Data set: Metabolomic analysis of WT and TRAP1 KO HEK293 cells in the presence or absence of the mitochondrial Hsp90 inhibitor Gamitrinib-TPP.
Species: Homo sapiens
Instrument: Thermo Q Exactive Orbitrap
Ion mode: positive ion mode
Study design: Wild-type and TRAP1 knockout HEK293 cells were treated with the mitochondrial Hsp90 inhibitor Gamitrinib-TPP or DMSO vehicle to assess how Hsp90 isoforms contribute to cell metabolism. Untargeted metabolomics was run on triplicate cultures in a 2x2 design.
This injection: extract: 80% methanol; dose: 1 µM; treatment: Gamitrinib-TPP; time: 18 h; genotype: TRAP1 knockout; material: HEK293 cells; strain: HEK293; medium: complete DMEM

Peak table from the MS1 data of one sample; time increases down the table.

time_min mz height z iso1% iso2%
0.34 115.123 4.2e4 - - -
0.54 117.115 1.7e4 - - -
0.67 152.071 3.6e4 - - -
0.76 108.056 2.3e4 - - -
1.21 242.223 5.2e4 - - -
1.36 114.128 3.6e4 - - -
1.36 175.123 1.7e4 - - -
1.52 134.071 1.6e4 - - -
1.67 140.002 1.4e4 - - -
1.76 153.052 2.1e4 - - -
1.79 150.078 1.5e4 - - -
1.85 161.107 1.8e4 - - -
1.87 199.001 2.1e4 - - -
1.90 115.123 3.3e4 - - -
1.94 758.221 1.7e4 - - -
1.94 160.901 1.6e4 - - -
1.94 83.063 1.6e4 - - -
1.96 680.480 2.1e5 1 47 9
1.96 663.453 1.3e5 1 65 -
1.96 75.100 2.9e4 - - -
1.96 684.203 2.2e4 - - -
1.98 103.075 7.2e4 - - -
1.98 638.337 4.2e4 1 41 -
1.98 420.332 3.5e4 - - -
1.98 702.463 3.3e4 - - -
1.98 101.095 3.1e4 - - -
1.98 570.385 2.9e4 - - -
2.00 556.369 1.9e5 1 31 -
2.00 644.421 1.1e5 1 32 -
2.00 512.343 9.6e4 1 24 -
2.00 452.321 6.9e4 - - -
2.00 614.411 5.6e4 1 37 -
2.00 343.212 5.4e4 - - -
2.00 620.437 4.8e4 1 44 -
2.00 688.447 4.3e4 - - -
2.00 616.391 4.0e4 - - -
2.00 708.488 3.1e4 - - -
2.00 389.251 3.1e4 - - -
2.00 654.332 2.7e4 - - -
2.00 424.363 2.4e4 - - -
